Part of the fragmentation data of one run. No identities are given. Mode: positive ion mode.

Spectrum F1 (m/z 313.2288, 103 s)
Peak m/z	103.073	109.141	110.143	121.105	123.095	135.017	154.084	215.209	230.928	238.853	239.897	250.991	257.213	280.116	280.959	286.221	295.073	295.806
I	0.35	1.00	0.34	0.25	0.41	0.20	0.22	0.29	0.32	0.23	0.19	0.34	0.54	0.22	0.22	0.23	0.62	0.38

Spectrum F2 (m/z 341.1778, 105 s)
Peak m/z	123.113	175.178	213.071	243.200	265.117	268.178	278.834	282.227	285.325	286.359	296.178	321.793	321.969	323.084	323.317	323.928	328.867	331.304
I	0.96	0.46	0.50	0.96	0.88	0.42	0.48	0.48	0.43	0.57	0.42	0.60	0.89	1.00	0.41	0.68	0.45	0.56

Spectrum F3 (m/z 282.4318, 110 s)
Peak m/z	109.078	121.147	123.022	128.161	135.081	149.061	150.076	151.065	163.166	165.164	177.168	205.179	244.084	247.181	248.291	259.303	265.225	266.080
I	0.15	0.16	0.08	0.08	0.14	0.14	0.10	0.07	0.20	0.14	0.11	0.11	0.08	1.00	0.25	0.08	0.82	0.14

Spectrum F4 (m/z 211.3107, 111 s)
Peak m/z	107.020	183.133	191.225	191.991
I	0.35	0.79	0.39	1.00

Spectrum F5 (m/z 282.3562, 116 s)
Peak m/z	109.065	111.092	121.110	125.104	135.101	149.110	151.136	156.029	163.100	165.073	177.129	205.084	226.116	239.116	245.160	247.186	264.084	265.189
I	0.30	0.09	0.32	0.11	0.11	0.30	0.15	0.12	0.22	0.12	0.09	0.08	0.12	0.11	0.15	1.00	0.08	0.68

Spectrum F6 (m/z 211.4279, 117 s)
Peak m/z	133.085	138.053	155.020	183.115	192.958	194.012	194.895
I	0.32	1.00	0.18	0.54	0.13	0.70	0.12

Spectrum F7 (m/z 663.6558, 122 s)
Peak m/z	336.137	381.861	495.238	496.205	551.263	552.274	590.369	595.834	607.322	607.613	608.274	628.200	630.241	633.525	635.148	646.769	646.918	654.403
I	0.08	0.06	0.19	0.14	0.70	0.40	0.06	0.06	1.00	0.07	0.18	0.10	0.07	0.08	0.09	0.06	0.07	0.06

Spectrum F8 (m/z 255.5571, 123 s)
Peak m/z	123.047	128.053	134.993	137.038	140.084	149.080	162.990	198.178	205.996	212.053	213.061	214.026	219.130	236.117	237.057	237.179	238.058	239.020
I	0.05	0.03	0.14	0.07	0.04	0.05	0.04	0.05	0.12	0.05	1.00	0.06	0.10	0.04	0.17	0.04	0.06	0.35

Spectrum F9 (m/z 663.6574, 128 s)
Peak m/z	279.806	451.906	491.709	495.179	496.152	515.881	521.772	551.268	551.695	552.236	553.089	557.432	607.258	607.512	608.359	612.491	618.130	628.197
I	0.06	0.05	0.06	0.29	0.21	0.07	0.10	1.00	0.07	0.19	0.10	0.08	0.83	0.22	0.29	0.07	0.09	0.10

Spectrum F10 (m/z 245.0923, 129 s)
Peak m/z	107.084	115.115	120.106	131.021	133.147	173.154	181.022	183.021	186.202	188.991	198.084	199.075	206.146	208.897	215.115	217.181	225.053	227.087
I	0.14	0.07	1.00	0.07	0.16	0.17	0.18	0.05	0.54	0.16	0.15	0.12	0.04	0.09	0.07	0.34	0.12	0.22

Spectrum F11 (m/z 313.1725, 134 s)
Peak m/z	109.102	121.071	124.099	148.084	162.084	172.169	175.991	193.959	227.992	237.084	239.002	257.124	293.116	295.080	296.959	299.147	299.990	303.865
I	0.70	0.26	0.49	0.28	0.33	1.00	0.26	0.42	0.38	0.39	0.46	0.58	0.26	0.55	0.38	0.36	0.29	0.35

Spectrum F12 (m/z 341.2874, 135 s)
Peak m/z	109.110	137.015	162.962	191.115	225.176	229.272	239.147	243.209	265.270	282.205	285.272	294.741	305.084	320.069	322.232	323.076	325.152	328.866
I	0.36	0.59	0.45	0.34	0.27	0.17	0.26	0.23	0.34	0.65	0.25	0.22	0.29	0.20	1.00	0.51	0.27	0.18

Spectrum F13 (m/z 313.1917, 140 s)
Peak m/z	137.132	152.178	165.085	187.209	187.930	197.022	198.048	201.241	211.928	222.115	237.185	239.087	267.245	276.334	294.031	295.022	295.910	296.986
I	0.60	0.39	0.37	0.38	0.54	0.67	0.51	0.35	0.37	0.36	0.33	0.98	0.45	0.36	0.70	1.00	0.40	0.79

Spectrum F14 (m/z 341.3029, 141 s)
Peak m/z	109.085	123.065	144.959	163.178	194.928	209.128	243.261	265.238	282.313	285.320	298.834	299.060	306.237	312.092	322.082	323.185	324.154	325.131
I	0.79	0.40	0.33	0.26	0.30	0.64	0.23	1.00	0.75	0.62	0.22	0.20	0.84	0.53	0.84	0.26	0.31	0.54

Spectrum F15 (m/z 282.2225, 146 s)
Peak m/z	114.123	144.835	146.930	149.109	160.835	163.092	183.178	191.127	195.156	209.149	219.146	223.079	247.204	248.238	262.867	265.179	265.303	266.169
I	0.23	0.10	0.26	0.12	0.18	0.34	0.11	0.12	0.11	0.13	0.13	0.09	1.00	0.13	0.10	0.60	0.20	0.11

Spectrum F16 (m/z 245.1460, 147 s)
Peak m/z	120.138	125.022	129.053	172.116	172.927	181.000	183.084	184.053	186.170	199.145	200.137	201.084	208.959	212.053	215.064	217.047	226.084	228.991
I	0.41	0.15	0.31	0.28	0.14	0.46	0.21	0.13	0.54	0.12	0.56	0.20	0.09	0.19	0.34	1.00	0.43	0.11

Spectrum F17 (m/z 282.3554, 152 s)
Peak m/z	107.083	125.163	135.100	138.991	145.044	147.041	149.087	151.185	163.050	165.091	177.134	181.032	188.137	245.113	247.225	263.160	264.178	265.232
I	0.09	0.12	0.16	0.10	0.09	0.24	0.15	0.14	0.27	0.12	0.09	0.10	0.09	0.15	1.00	0.09	0.12	0.96

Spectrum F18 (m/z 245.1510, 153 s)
Peak m/z	119.912	120.143	125.085	130.928	151.928	170.959	175.178	176.954	180.115	186.134	189.026	197.147	199.113	215.198	215.989	216.964	217.171	221.865
I	0.63	1.00	0.24	0.22	0.11	0.53	0.21	0.06	0.71	0.95	0.10	0.36	0.08	0.36	0.07	0.44	0.15	0.24

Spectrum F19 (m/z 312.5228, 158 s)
Peak m/z	117.106	123.164	145.056	146.056	175.040	177.013	177.968	178.198	187.081	187.987	188.941	206.008	219.084	245.871	257.121	284.877	293.137	293.835
I	0.07	0.03	0.66	0.06	0.07	1.00	0.04	0.05	0.04	0.52	0.11	0.07	0.03	0.03	0.03	0.03	0.03	0.05

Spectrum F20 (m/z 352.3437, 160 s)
Peak m/z	164.983	170.958	214.959	215.897	237.240	241.241	243.179	255.038	311.897	323.116	325.303	329.869	333.157	334.013	334.987	336.142	350.236	350.828
I	0.53	0.43	0.85	0.41	0.58	0.35	0.41	0.61	0.71	0.35	0.47	0.83	0.92	0.48	0.97	0.34	0.55	1.00

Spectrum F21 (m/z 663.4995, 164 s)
Peak m/z	267.959	495.250	496.243	510.964	551.262	552.268	556.178	602.211	603.085	607.279	608.079	608.311	610.264	628.175	645.018	645.931	649.427	660.958
I	0.09	0.27	0.22	0.13	1.00	0.33	0.08	0.12	0.07	0.82	0.08	0.17	0.08	0.07	0.08	0.09	0.08	0.14

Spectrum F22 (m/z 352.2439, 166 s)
Peak m/z	165.064	214.987	221.897	246.022	276.116	278.085	285.027	292.928	293.121	308.178	312.242	313.835	324.907	332.879	333.247	334.082	335.022	335.959
I	1.00	0.48	0.31	0.39	0.27	0.33	0.68	0.27	0.31	0.35	0.64	0.59	0.46	0.69	0.95	0.47	0.51	0.88

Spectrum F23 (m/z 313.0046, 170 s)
Peak m/z	117.084	137.047	145.015	176.969	177.135	188.018	217.840	226.991	237.112	239.137	255.090	257.140	267.143	268.146	269.741	295.001	296.977	297.778
I	0.25	0.37	0.83	1.00	0.19	0.63	0.18	0.19	0.18	0.19	0.29	0.19	0.26	0.23	0.25	0.21	0.21	0.28

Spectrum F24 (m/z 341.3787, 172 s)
Peak m/z	101.021	210.085	245.053	253.969	284.084	285.171	294.955	295.772	300.064	302.022	302.866	312.110	312.866	317.335	319.756	321.996	322.279	324.022
I	0.31	0.35	0.33	0.31	0.29	0.50	0.36	0.31	0.60	0.36	0.26	1.00	0.33	0.42	0.31	0.88	0.45	0.34

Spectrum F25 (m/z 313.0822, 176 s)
Peak m/z	137.073	151.051	172.147	173.126	175.022	176.975	192.079	213.127	219.186	240.991	250.034	253.050	257.053	268.116	271.241	286.010	294.212	296.085
I	0.50	0.42	0.30	0.43	0.27	1.00	0.32	0.39	0.37	0.22	0.26	0.24	0.38	0.25	0.22	0.24	0.26	0.31

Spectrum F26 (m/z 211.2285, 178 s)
Peak m/z	111.116	151.178	165.991	193.084
I	0.40	0.46	0.64	1.00

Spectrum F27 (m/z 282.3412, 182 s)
Peak m/z	109.091	121.126	123.156	129.068	135.072	149.127	150.899	151.126	163.088	245.157	246.094	247.165	248.023	263.127	264.183	265.198	266.076	266.807
I	0.19	0.23	0.13	0.14	0.34	0.20	0.14	0.16	0.20	0.34	0.12	1.00	0.23	0.18	0.14	0.97	0.18	0.12

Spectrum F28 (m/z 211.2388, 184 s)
Peak m/z	113.120	121.084	127.147	130.865	136.955	153.958	163.048	165.084	166.116	182.053	183.115	184.177	190.891	191.179	193.900	194.061
I	0.23	0.58	0.44	0.88	0.26	0.37	0.16	0.70	1.00	0.81	0.43	0.68	0.15	0.27	0.77	0.48

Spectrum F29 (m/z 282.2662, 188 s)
Peak m/z	109.112	111.115	121.073	123.076	135.106	137.014	149.113	163.045	184.176	187.022	191.069	224.121	247.267	248.020	263.194	263.834	264.083	265.185
I	0.07	0.08	0.07	0.10	0.12	0.08	0.16	0.13	0.08	0.09	0.17	0.11	1.00	0.08	0.08	0.07	0.06	0.65

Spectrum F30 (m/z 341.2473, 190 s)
Peak m/z	101.116	218.060	222.021	226.959	229.091	252.241	253.053	273.960	282.176	285.197	295.335	298.991	309.054	312.113	313.029	321.207	322.092	323.048
I	0.20	1.00	0.21	0.22	0.34	0.26	0.22	0.22	0.25	0.52	0.59	0.20	0.40	0.59	0.29	0.22	0.55	0.46

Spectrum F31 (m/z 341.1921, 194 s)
Peak m/z	135.094	177.103	198.028	199.003	210.074	218.004	239.162	247.121	248.059	285.152	312.002	313.999	320.178	321.084	321.319	322.031	322.218	323.086
I	0.35	0.27	0.48	0.85	0.31	0.65	0.32	0.46	0.31	0.29	0.41	0.54	0.40	0.46	0.25	1.00	0.56	0.54

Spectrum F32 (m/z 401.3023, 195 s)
Peak m/z	167.034	298.031	306.991	322.169	349.272	350.900	355.772	356.134	364.084	369.035	370.046	371.081	373.113	381.905	383.086	384.052	384.290	384.796
I	0.05	0.09	0.06	0.07	0.07	0.09	0.11	0.07	0.07	0.26	0.11	0.08	0.16	0.06	1.00	0.18	0.07	0.11

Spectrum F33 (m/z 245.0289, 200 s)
Peak m/z	103.093	120.087	123.113	134.114	144.084	157.053	185.209	186.142	186.211	197.084	199.959	200.186	201.115	208.955	217.060	225.147	226.239	227.058
I	0.55	0.91	0.38	0.10	0.11	0.13	0.47	0.44	0.08	0.27	0.25	0.19	0.08	0.03	1.00	0.18	0.16	0.41

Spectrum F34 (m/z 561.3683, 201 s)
Peak m/z	234.082	301.977	337.992	350.148	382.179	386.055	480.053	496.991	502.209	519.063	525.235	528.272	538.034	541.969	542.091	543.095	544.134	545.107
I	0.34	0.47	0.39	0.39	0.43	0.36	0.36	0.35	0.68	0.40	0.66	0.42	0.43	1.00	0.35	0.57	0.39	0.56

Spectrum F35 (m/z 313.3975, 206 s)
Peak m/z	103.071	109.018	121.021	151.022	178.053	181.115	219.959	221.205	226.897	242.178	253.003	257.089	258.325	269.240	293.147	294.112	294.734	296.006
I	0.66	0.78	0.46	0.65	0.58	0.50	0.37	0.35	0.75	0.43	0.81	0.86	0.40	0.35	0.39	0.80	0.38	1.00

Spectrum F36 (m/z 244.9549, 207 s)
Peak m/z	102.100	120.024	122.990	136.994	160.960	172.210	172.988	178.053	184.053	186.055	199.147	201.115	202.033	217.072	224.897	225.088	227.211	227.959
I	0.54	0.96	0.16	0.15	0.16	0.25	0.22	0.29	0.17	0.18	0.38	0.22	0.35	1.00	0.17	0.28	0.23	0.20

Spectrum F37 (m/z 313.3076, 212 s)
Peak m/z	123.064	124.964	148.053	177.038	179.022	188.014	203.240	206.057	237.147	239.062	254.207	267.231	281.049	294.168	295.095	296.203	297.124	297.959
I	0.22	0.35	0.43	1.00	0.31	0.87	0.24	0.38	0.22	0.25	0.30	0.22	0.32	0.34	0.64	0.27	0.22	0.28

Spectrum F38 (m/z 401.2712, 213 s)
Peak m/z	133.064	145.050	207.145	217.036	251.071	326.906	329.155	330.098	339.154	357.078	359.990	361.174	364.967	369.151	382.008	383.160	383.994	384.225
I	0.33	0.49	0.15	0.18	0.17	0.18	0.25	0.17	0.15	0.65	0.13	0.23	0.17	0.30	0.22	1.00	0.35	0.15

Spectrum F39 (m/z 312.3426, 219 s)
Peak m/z	117.100	145.043	146.063	175.120	176.079	177.002	177.980	187.997	189.008	205.989	267.048
I	0.07	0.66	0.06	0.07	0.03	1.00	0.11	0.53	0.04	0.06	0.03

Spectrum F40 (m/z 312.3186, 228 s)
Peak m/z	115.090	145.068	146.064	160.932	172.210	175.026	176.042	177.017	178.000	188.036	189.052	258.053	267.059	277.116	293.023	294.126	295.087	295.928
I	0.07	0.96	0.07	0.04	0.06	0.07	0.12	0.95	0.08	1.00	0.07	0.04	0.09	0.04	0.08	0.10	0.08	0.04

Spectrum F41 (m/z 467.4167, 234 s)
Peak m/z	256.924	337.146	339.263	407.024	419.109	423.110	424.148	425.000	431.015	432.128	448.006	448.235	448.824	449.184	450.078	451.174	452.018	458.959
I	0.18	0.20	0.19	0.25	0.18	0.39	0.34	0.38	0.22	0.21	0.24	0.33	0.21	0.66	1.00	0.28	0.36	0.24

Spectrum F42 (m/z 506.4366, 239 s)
Peak m/z	489.200	489.407	490.176	491.214
I	1.00	0.11	0.30	0.02

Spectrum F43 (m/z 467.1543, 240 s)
Peak m/z	262.048	267.053	333.100	334.079	348.180	363.246	405.119	423.482	430.001	432.111	433.155	438.178	440.181	447.203	448.079	448.986	449.166	450.085
I	0.34	0.27	0.79	0.54	0.29	0.36	0.33	0.30	0.53	0.30	0.30	0.30	0.32	0.27	1.00	0.56	0.41	0.29

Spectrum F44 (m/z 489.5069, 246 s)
Peak m/z	145.115	177.081	189.061	215.014	220.881	239.083	251.048	283.211	295.097	339.121	366.076	401.186	445.292	446.220	470.263	471.175	472.140	473.260
I	0.75	0.77	0.26	0.47	0.31	0.51	0.63	0.28	0.61	0.90	0.28	0.74	1.00	0.29	0.42	0.38	0.45	0.30

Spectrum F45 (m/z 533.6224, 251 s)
Peak m/z	177.071	189.060	195.120	215.068	221.035	239.121	251.061	283.104	295.077	339.121	340.087	401.222	427.181	445.220	446.216	488.988	489.239	515.159
I	0.82	0.31	0.44	0.55	0.23	0.76	0.27	0.30	0.26	0.76	0.22	0.20	0.34	1.00	0.26	0.20	0.80	0.39

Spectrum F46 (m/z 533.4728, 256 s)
Peak m/z	177.047	215.000	221.065	239.073	251.062	283.127	295.074	339.191	340.131	383.126	445.215	489.229	503.214	514.075	515.119	516.065	517.049	525.057
I	0.67	0.47	0.28	0.26	0.31	0.58	0.27	0.26	0.24	0.47	0.65	1.00	0.31	0.29	0.72	0.27	0.26	0.32

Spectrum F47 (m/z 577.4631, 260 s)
Peak m/z	177.110	189.050	206.974	215.030	221.015	239.102	251.143	283.118	294.913	321.064	327.123	339.133	383.155	445.169	489.197	533.224	559.219	560.061
I	1.00	0.24	0.41	0.33	0.49	0.64	0.24	0.48	0.25	0.36	0.25	0.29	0.56	0.40	0.64	0.81	0.40	0.47

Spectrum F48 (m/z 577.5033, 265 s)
Peak m/z	177.049	189.010	215.073	221.058	239.076	283.158	295.138	327.180	339.159	489.280	519.933	533.180	534.193	549.267	557.433	558.077	559.141	568.854
I	0.52	0.51	0.65	0.61	0.43	0.56	0.50	0.59	0.61	0.58	0.73	1.00	0.37	0.50	0.37	0.53	0.82	0.36

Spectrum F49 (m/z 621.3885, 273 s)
Peak m/z	177.043	189.031	215.049	283.123	327.149	339.141	383.042	427.149	433.000	533.266	573.095	577.161	588.209	602.096	602.873	603.085	604.185	605.271
I	0.57	0.41	0.55	0.64	1.00	0.52	0.51	0.61	0.74	0.50	0.57	0.83	0.41	0.88	0.53	0.89	0.70	0.79

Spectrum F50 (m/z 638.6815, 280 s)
Peak m/z	323.030	324.068	362.050	401.154	458.074	459.110	486.108	487.175	504.102	601.018	603.240	619.180	620.233	621.184	622.184	623.271
I	0.05	0.02	0.04	0.02	0.06	0.03	0.45	0.10	0.06	0.02	0.02	0.04	0.03	1.00	0.24	0.03

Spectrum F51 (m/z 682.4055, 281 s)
Peak m/z	577.201	662.145	663.227	664.152	664.837	665.306	666.300
I	0.03	0.04	0.13	0.06	0.03	1.00	0.24

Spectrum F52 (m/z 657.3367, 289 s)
Peak m/z	486.130	487.004	504.111	505.072	621.084	621.252	622.147	638.238	639.151	640.087
I	0.07	0.03	0.07	0.02	0.13	0.03	0.11	0.03	1.00	0.36

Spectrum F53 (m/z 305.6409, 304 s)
Peak m/z	147.053	167.084	171.147	192.928	210.053	225.179	226.960	242.053	242.956	254.064	257.836	274.893	275.996	276.996	278.236	285.801	287.030	288.119
I	0.07	0.04	0.11	0.05	0.05	0.05	0.06	0.06	0.15	0.05	0.07	1.00	0.11	0.24	0.21	0.05	0.22	0.07

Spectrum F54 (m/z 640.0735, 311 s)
Peak m/z	270.073	461.147	468.035	476.114	486.107	488.105	499.171	501.182	502.180	503.136	510.136	516.123	620.151	621.181	622.171	623.106	624.203	625.104
I	0.15	0.43	0.11	0.10	0.09	0.18	0.09	0.18	0.10	0.39	0.15	0.13	0.42	1.00	0.61	0.51	0.12	0.28

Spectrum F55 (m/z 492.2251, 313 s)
Peak m/z	201.000	206.126	299.097	311.099	316.084	339.142	355.011	368.071	432.217	450.940	452.025	463.144	464.205	473.024	473.209	474.096	475.118	476.143
I	0.24	0.18	0.22	0.30	0.18	0.20	0.23	0.46	0.22	0.19	0.18	0.32	0.25	0.42	0.19	1.00	0.76	0.32

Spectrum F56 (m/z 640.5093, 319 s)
Peak m/z	362.110	364.049	365.012	461.199	486.075	487.089	488.125	489.130	502.214	503.083	504.140	510.052	516.134	621.232	622.183	623.129	624.103	625.102
I	0.02	0.03	0.03	0.06	0.11	0.04	0.58	0.17	0.03	0.07	0.07	0.03	0.03	0.11	0.20	1.00	0.29	0.03

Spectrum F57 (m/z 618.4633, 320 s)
Peak m/z	265.149	297.079	298.043	299.016	324.985	357.101	358.115	422.151	453.025	455.196	481.121	482.124	488.088	489.115	573.315	574.170	592.179	601.153
I	0.08	0.10	0.10	0.06	0.05	0.20	0.09	0.05	0.06	0.07	1.00	0.17	0.57	0.16	0.10	0.05	0.10	0.07

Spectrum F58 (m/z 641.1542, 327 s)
Peak m/z	486.093	487.116	488.135	489.114	504.118	622.185	623.135	624.112
I	0.09	0.04	0.21	0.08	0.04	0.07	1.00	0.31

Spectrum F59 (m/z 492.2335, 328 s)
Peak m/z	136.993	138.004	174.986	200.995	311.072	312.068	338.063	339.046	354.132	355.032	356.038	365.920	368.067	463.084	473.102	474.144	475.163	477.469
I	0.12	0.09	0.07	0.39	0.15	0.13	0.73	0.08	0.07	0.49	0.12	0.10	0.06	0.06	0.33	1.00	0.37	0.15

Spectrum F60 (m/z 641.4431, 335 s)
Peak m/z	258.994	338.134	354.126	460.083	461.033	462.130	486.129	487.118	488.117	489.150	501.097	503.017	503.266	504.133	622.224	623.119	624.120	625.142
I	0.03	0.05	0.04	0.03	0.03	0.10	0.05	0.07	0.15	0.04	0.05	0.03	0.04	0.05	0.17	1.00	0.43	0.16

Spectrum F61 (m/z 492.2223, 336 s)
Peak m/z	311.114	337.106	338.101	339.091	354.035	355.049	367.206	387.131	396.148	415.192	445.077	455.191	461.146	473.174	473.843	474.095	475.085	476.215
I	0.13	0.16	0.53	0.21	0.68	0.37	0.15	0.15	0.17	0.13	0.22	0.20	0.21	0.62	0.13	1.00	0.49	0.29

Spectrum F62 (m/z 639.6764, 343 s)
Peak m/z	296.191	351.037	368.982	454.065	460.195	477.136	486.113	487.130	488.135	503.123	504.081	505.168	589.116	620.185	621.211	621.503	622.181	623.099
I	0.03	0.03	0.03	0.03	0.07	0.06	0.44	0.03	0.65	0.09	0.12	0.03	0.04	0.07	0.42	0.03	0.21	1.00

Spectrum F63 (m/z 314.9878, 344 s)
Peak m/z	154.143	170.128	171.198	177.072	201.147	202.009	208.112	240.813	255.080	257.130	269.107	287.241	289.897	293.029	295.098	296.128	297.135	298.090
I	0.05	0.69	0.12	0.09	0.05	0.04	0.04	0.06	0.04	0.11	0.04	0.04	0.05	0.05	0.08	0.08	1.00	0.12

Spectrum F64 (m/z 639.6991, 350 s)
Peak m/z	460.161	461.241	462.056	468.124	476.086	484.165	486.144	487.085	488.140	502.089	503.051	504.085	516.117	521.211	620.240	621.239	622.177	623.193
I	0.05	0.11	0.07	0.06	0.08	0.14	0.12	0.05	0.19	0.07	0.11	0.36	0.07	0.06	0.18	1.00	0.57	0.43

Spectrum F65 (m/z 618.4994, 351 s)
Peak m/z	357.097	455.151	462.139	481.078	481.242	482.114	488.096	488.251	489.116	490.203	490.996	555.049	571.177	574.167	599.202	600.114	601.150	602.094
I	0.45	0.35	0.21	0.78	0.24	0.24	1.00	0.22	0.33	0.28	0.22	0.21	0.20	0.20	0.30	0.53	0.40	0.40

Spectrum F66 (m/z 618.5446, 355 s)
Peak m/z	357.161	369.038	387.079	460.178	481.149	488.058	501.178	516.080	575.967	581.233	583.153	586.181	599.228	600.092	600.356	601.129	602.078	602.259
I	0.31	0.19	0.31	0.20	0.31	0.61	0.31	0.32	0.18	0.20	0.36	0.25	1.00	0.50	0.27	0.96	0.35	0.30

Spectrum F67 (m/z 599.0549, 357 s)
Peak m/z	292.058	302.991	311.084	312.077	488.025	489.148	514.178	522.387	538.188	539.976	550.992	555.349	579.203	580.204	581.207	582.051	583.087	590.091
I	0.26	0.22	0.56	0.28	0.21	0.24	0.22	0.23	0.24	0.30	0.23	0.23	0.33	1.00	0.74	0.53	0.45	0.25

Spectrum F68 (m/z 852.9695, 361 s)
Peak m/z	398.306	399.313	586.279	706.407	707.387	708.447
I	0.24	0.07	0.02	1.00	0.52	0.09

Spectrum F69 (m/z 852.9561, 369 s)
Peak m/z	380.300	398.323	399.291	522.174	706.421	707.363	708.385	833.217	833.987	850.530
I	0.03	0.19	0.08	0.05	1.00	0.45	0.08	0.03	0.03	0.02

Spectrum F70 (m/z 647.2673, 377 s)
Peak m/z	215.024	355.090	391.267	445.864	510.142	529.173	562.186	611.241	612.314	619.711	620.181	627.407	628.223	629.163	630.091	630.336	631.281	645.196
I	0.25	0.22	0.23	0.35	0.25	0.25	0.46	1.00	0.45	0.86	0.71	0.21	0.46	0.75	0.40	0.24	0.21	0.37

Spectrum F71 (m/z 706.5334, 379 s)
Peak m/z	365.117	398.416	560.281	561.329	562.245	607.036	662.363	669.034	669.811	670.080	671.267	678.320	686.418	687.187	687.450	688.249	689.154	690.138
I	0.23	0.33	1.00	0.32	0.22	0.30	0.19	0.21	0.24	0.23	0.22	0.20	0.27	0.49	0.23	0.38	0.51	0.30

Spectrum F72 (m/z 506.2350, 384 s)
Peak m/z	325.109	343.195	361.244	434.236	435.351	453.190	469.115	471.198	471.387	472.275	476.117	487.054	487.289	488.030	489.212	489.863	490.200	491.389
I	0.07	0.19	0.08	0.10	0.13	0.12	0.12	0.26	0.07	0.20	0.07	0.18	0.09	0.20	1.00	0.09	0.17	0.08

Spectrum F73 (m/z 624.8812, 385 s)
Peak m/z	364.057	460.160	462.153	463.171	488.119	489.067
I	0.03	0.05	0.10	0.02	1.00	0.27

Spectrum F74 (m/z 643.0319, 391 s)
Peak m/z	343.073	417.090	519.027	580.385	590.261	597.315	605.323	606.147	607.305	608.268	609.275	623.147	624.228	625.286	626.121	626.322	626.856	627.387
I	0.05	0.05	0.05	0.05	0.17	0.08	0.05	0.06	0.20	1.00	0.29	0.36	0.17	0.69	0.34	0.32	0.06	0.11

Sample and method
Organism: Fungi
Acquired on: amaZon X
Preparation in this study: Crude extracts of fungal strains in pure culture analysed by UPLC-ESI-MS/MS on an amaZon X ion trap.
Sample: setting: root endosphere isolate; method: UPLC-ESI-MS/MS, amaZon X; material: crude extract of pure fungal culture
Data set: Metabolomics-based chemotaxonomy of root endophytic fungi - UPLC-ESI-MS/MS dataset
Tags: Endophytes, Fungi
